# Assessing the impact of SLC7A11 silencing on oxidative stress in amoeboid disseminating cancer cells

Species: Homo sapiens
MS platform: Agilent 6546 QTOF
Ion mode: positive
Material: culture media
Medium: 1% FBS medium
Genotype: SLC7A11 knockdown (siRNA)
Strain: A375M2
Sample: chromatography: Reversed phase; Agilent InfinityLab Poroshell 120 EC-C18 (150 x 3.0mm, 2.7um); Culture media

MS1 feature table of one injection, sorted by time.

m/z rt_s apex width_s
311.052 449 2.4e4 6
392.118 449 2.1e4 7
445.078 449 1.5e4 7
460.982 449 1.2e4 14
212.088 449 1.2e4 7
291.036 449 1.1e4 15
439.211 449 1.1e4 8
147.077 449 9.4e3 7
222.068 449 9.3e3 6
245.084 449 7.7e3 6
231.068 449 7.4e3 6
524.962 449 7.0e3 7
398.199 449 6.9e3 8
311.118 449 6.6e3 16
515.014 449 5.5e3 5
300.153 450 3.5e4 5
305.083 450 2.9e4 6
262.114 450 2.8e4 5
739.341 450 1.3e4 10
112.075 450 1.0e4 5
343.090 450 1.0e4 11
235.106 450 1.0e4 9
140.949 450 8.4e3 29
191.080 450 5.8e3 8
239.112 451 2.7e4 10
152.069 451 1.1e4 21
374.902 451 1.0e4 24
261.094 451 1.0e4 11
336.088 451 5.3e3 8
169.096 452 3.3e4 7
253.114 452 3.1e4 6
167.091 452 2.9e4 7
180.929 452 1.5e4 27
117.930 452 1.1e4 21
162.054 452 9.7e3 7
134.058 452 7.1e3 7
237.133 452 6.6e3 6
237.083 452 5.6e3 10
376.891 453 8.0e3 33
252.863 453 7.7e3 30
298.868 454 1.5e4 21
218.938 454 1.1e4 30
218.888 454 9.7e3 30
282.891 454 5.5e3 28
117.056 455 3.3e4 5
144.046 455 3.0e4 6
142.064 455 2.2e4 5
159.066 455 1.7e4 5
158.058 455 1.3e4 6
113.028 455 1.3e4 6
161.086 455 1.1e4 3
103.053 455 1.1e4 6
105.069 455 8.4e3 7
482.963 455 6.2e3 12
102.942 455 5.9e3 22
321.109 455 5.8e3 9
118.063 455 5.7e3 6
105.044 455 5.6e3 6
229.153 456 2.3e4 10
131.071 456 1.5e4 7
211.106 456 1.5e4 10
198.072 456 1.1e4 6
182.011 456 9.6e3 10
308.068 456 9.3e3 6
245.097 456 6.5e3 8
136.061 456 6.3e3 8
302.890 456 6.2e3 27
259.050 456 5.6e3 14
390.068 456 5.4e3 18
144.064 457 1.7e4 14
344.071 457 1.0e4 12
304.094 457 9.0e3 8
127.049 457 7.8e3 9
265.114 457 6.1e3 6
225.122 457 5.9e3 5
604.789 457 5.9e3 23
247.127 458 3.7e4 6
118.085 458 2.4e4 5
428.826 458 2.0e4 31
360.124 458 1.8e4 12
269.109 458 1.4e4 8
230.100 458 1.4e4 4
184.095 458 1.3e4 6
308.082 458 8.1e3 7
279.021 458 6.6e3 9
118.927 458 6.3e3 27
329.115 458 6.1e3 8
257.039 459 2.9e4 9
102.925 459 2.7e4 25
198.939 459 1.8e4 32
112.050 459 7.7e3 7
236.898 460 3.4e4 27
380.092 460 2.7e4 6
116.940 460 2.6e4 27
293.042 460 1.2e4 25
126.935 460 1.1e4 21
402.073 460 1.0e4 5
136.930 460 5.7e3 27
183.111 461 3.6e4 9
367.147 461 1.8e4 5
134.026 461 1.3e4 6
292.138 461 7.6e3 10
239.965 462 8.3e3 27
207.111 462 7.8e3 11
251.098 462 6.7e3 11
809.057 462 6.2e3 6
230.888 462 5.8e3 30
249.119 462 5.8e3 10
176.970 463 3.8e4 24
273.142 463 3.8e4 8
324.152 463 2.6e4 6
227.137 463 2.5e4 10
351.200 463 2.2e4 7
815.384 463 2.2e4 5
199.056 463 9.8e3 5
246.933 463 8.7e3 32
249.132 463 6.9e3 7
154.085 463 6.6e3 8
595.139 463 6.4e3 6
617.124 463 6.4e3 5
595.150 463 6.3e3 7
252.169 463 6.3e3 9
653.253 463 5.9e3 5
223.067 463 5.7e3 6
110.095 463 5.3e3 9
441.169 464 2.7e4 7
155.080 464 2.6e4 9
611.114 464 2.6e4 7
411.184 464 2.4e4 8
136.074 464 1.5e4 9
289.077 464 1.5e4 6
633.094 464 1.0e4 7
787.076 464 9.6e3 7
138.090 464 7.8e3 9
109.942 464 7.8e3 26
272.158 464 7.7e3 7
837.366 464 7.5e3 4
649.062 464 6.0e3 7
749.131 464 5.8e3 6
433.166 465 3.6e4 7
294.104 465 2.5e4 10
328.136 465 1.5e4 11
279.098 465 1.2e4 6
520.025 465 1.1e4 18
150.057 465 9.6e3 6
469.004 465 8.5e3 24
218.053 465 6.1e3 5
198.072 466 1.6e4 5
272.122 466 9.2e3 13
302.194 466 7.0e3 5
384.112 467 1.6e4 6
168.087 467 1.3e4 5
766.047 467 9.5e3 5
277.114 467 9.1e3 9
168.064 467 8.0e3 9
477.107 467 7.5e3 5
252.071 467 6.6e3 7
108.043 467 5.8e3 10
245.058 467 5.8e3 6
122.059 467 5.4e3 14
273.057 468 3.6e4 8
167.080 468 3.6e4 7
310.126 468 3.2e4 8
423.097 468 3.2e4 5
196.124 468 3.1e4 11
169.132 468 2.9e4 9
503.207 468 2.2e4 5
495.118 468 2.1e4 4
122.069 468 2.1e4 9
153.101 468 1.4e4 9
325.068 468 1.0e4 6
199.053 468 1.0e4 4
313.137 468 9.9e3 5
525.177 468 7.1e3 6
159.026 468 7.0e3 8
309.090 468 6.7e3 6
281.106 468 6.5e3 4
630.987 468 6.2e3 8
262.163 468 5.9e3 6
455.025 469 3.2e4 9
477.007 469 1.3e4 10
279.064 469 1.3e4 9
275.107 469 9.4e3 7
525.187 469 8.6e3 6
186.074 469 8.5e3 9
279.072 469 7.5e3 11
492.972 469 7.2e3 10
402.073 470 1.5e4 8
519.173 470 1.3e4 7
180.086 470 9.6e3 7
334.109 470 6.9e3 7
541.154 470 6.1e3 7
439.048 470 6.0e3 9
620.103 470 6.0e3 5
344.072 471 1.4e4 5
428.176 471 7.4e3 6
593.239 471 6.9e3 4
274.060 471 6.2e3 8
444.141 472 3.7e4 6
132.051 472 3.4e4 12
609.219 472 2.4e4 6
370.112 472 2.3e4 9
117.056 472 2.2e4 12
242.915 472 2.2e4 11
535.190 472 2.1e4 9
131.055 472 2.1e4 11
472.139 472 2.0e4 5
429.230 472 1.9e4 13
584.167 472 1.6e4 9
120.224 472 1.6e4 11
251.075 472 1.4e4 7
120.251 472 1.4e4 10
428.165 472 1.3e4 6
350.118 472 1.2e4 10
466.122 472 1.2e4 5
336.150 472 1.2e4 9
617.033 472 1.1e4 7
120.264 472 1.1e4 10
396.894 472 1.0e4 21
429.974 472 1.0e4 9
326.075 472 1.0e4 9
540.191 472 1.0e4 9
659.199 472 9.9e3 5
631.199 472 8.9e3 5
210.058 472 8.8e3 4
653.181 472 8.4e3 5
732.124 472 7.2e3 8
385.081 472 7.1e3 9
686.048 472 7.0e3 4
108.058 472 6.8e3 12
462.840 472 6.6e3 11
599.920 472 6.6e3 10
498.989 472 6.5e3 9
748.097 472 6.2e3 8
429.166 472 6.2e3 6
578.166 472 6.1e3 6
547.170 472 5.7e3 7
120.053 472 5.6e3 10
649.899 472 5.5e3 8
450.145 472 5.4e3 7
353.142 473 3.1e4 9
567.053 473 2.2e4 9
101.038 473 2.2e4 12
391.091 473 2.1e4 9
104.048 473 1.9e4 12
578.150 473 1.5e4 9
231.072 473 1.0e4 7
146.059 473 9.1e3 13
456.824 473 9.0e3 11
120.276 473 8.9e3 10
385.998 473 8.3e3 11
264.897 473 7.9e3 10
418.877 473 7.6e3 13
739.320 473 7.4e3 4
643.882 473 7.2e3 8
385.241 473 6.6e3 6
398.111 473 6.5e3 8
440.858 473 6.3e3 14
160.033 473 5.7e3 7
551.076 473 5.4e3 9
401.975 474 2.7e4 10
320.078 474 1.5e4 9
119.079 474 1.3e4 12
120.237 474 1.1e4 10
485.354 474 9.7e3 5
227.101 474 9.6e3 5
249.082 474 9.0e3 5
190.016 474 8.8e3 10
250.036 474 8.0e3 12
445.079 474 6.6e3 11
166.093 475 3.9e4 12
353.132 475 2.4e4 11
383.189 475 2.1e4 6
364.016 475 1.5e4 10
106.064 475 1.4e4 12
417.942 475 1.3e4 11
405.171 475 1.3e4 6
590.085 475 1.2e4 8
596.101 475 1.2e4 7
150.062 475 1.0e4 12
583.018 475 8.8e3 9
458.119 475 7.7e3 10
319.133 475 7.6e3 6
106.041 475 7.2e3 10
772.057 475 6.2e3 14
788.025 475 5.9e3 13
485.155 475 5.5e3 7
189.070 476 3.2e4 9
545.072 476 1.7e4 10
556.167 476 1.7e4 9
148.074 476 1.6e4 13
331.163 476 1.3e4 9
200.090 476 1.2e4 9
234.059 476 1.2e4 13
572.134 476 1.0e4 9
577.937 476 9.9e3 12
798.075 476 9.4e3 8
529.094 476 8.0e3 9
192.031 476 8.0e3 10
205.043 476 7.6e3 8
765.209 476 7.4e3 7
149.067 476 7.3e3 12
555.957 476 6.6e3 12
392.093 476 6.4e3 9
541.193 476 6.1e3 8
621.902 476 5.8e3 8
313.220 476 5.4e3 4
397.108 477 3.1e4 9
518.209 477 2.8e4 10
611.016 477 1.4e4 9
589.034 477 1.3e4 9
423.958 477 1.1e4 9
102.052 477 9.4e3 13
562.172 477 8.6e3 9
531.083 477 7.8e3 11
375.113 477 7.0e3 10
585.169 477 6.9e3 7
245.184 477 5.6e3 8
451.138 478 1.7e4 5
484.005 478 9.8e3 5
638.198 478 9.1e3 3
632.181 478 6.9e3 4
665.047 478 6.0e3 5
505.170 479 2.7e4 5
407.163 479 2.6e4 5
116.033 479 1.7e4 5
445.122 479 1.6e4 6
221.129 479 1.4e4 5
160.095 479 1.3e4 5
477.988 479 1.2e4 9
462.023 479 1.2e4 6
451.212 479 9.8e3 13
697.097 479 8.7e3 4
156.100 479 8.3e3 8
675.931 479 7.9e3 5
719.077 479 7.9e3 4
429.145 479 7.5e3 5
637.047 479 6.3e3 4
599.103 479 5.7e3 4
621.079 479 5.7e3 4
112.075 479 5.7e3 9
456.006 480 3.5e4 9
653.133 480 1.6e4 7
499.154 480 1.6e4 4
418.049 480 1.6e4 8
440.039 480 1.5e4 7
224.087 480 1.5e4 9
458.686 480 1.4e4 5
675.111 480 1.4e4 5
467.691 480 1.3e4 6
631.967 480 1.2e4 10
495.117 480 1.0e4 8
653.949 480 9.4e3 10
374.913 480 9.2e3 22
691.080 480 8.7e3 5
696.279 480 8.7e3 3
113.059 480 8.6e3 6
934.372 480 7.9e3 5
200.057 480 7.7e3 9
174.111 480 7.4e3 4
153.051 480 7.3e3 9
155.995 480 7.0e3 5
280.054 480 6.4e3 7
616.001 480 5.5e3 6
128.001 481 2.6e4 9
609.988 481 1.4e4 9
512.150 481 7.3e3 8
180.062 481 5.8e3 9
100.075 482 1.6e4 6
150.076 482 1.5e4 5
597.239 482 8.7e3 7
176.090 482 7.9e3 6
474.698 482 7.0e3 5
217.103 482 6.8e3 14
647.931 482 6.6e3 6
174.147 482 6.4e3 4
411.220 483 4.0e4 6
371.200 483 1.5e4 11
267.093 483 1.2e4 6
261.088 483 8.0e3 10
182.077 483 6.3e3 5
471.107 483 5.9e3 7
433.202 484 3.5e4 6
471.972 484 1.3e4 9
199.069 484 1.3e4 12
647.936 484 6.3e3 5
372.868 484 5.9e3 48
231.081 484 5.5e3 13
150.021 484 5.4e3 7
405.171 485 1.9e4 6
192.062 485 7.7e3 8
169.132 485 7.4e3 4
138.090 485 6.6e3 6
595.254 485 6.3e3 6
329.075 485 6.1e3 5
155.080 485 6.1e3 8
110.974 485 5.8e3 13
143.080 486 8.8e3 12
277.089 486 8.4e3 14
302.157 486 7.9e3 5
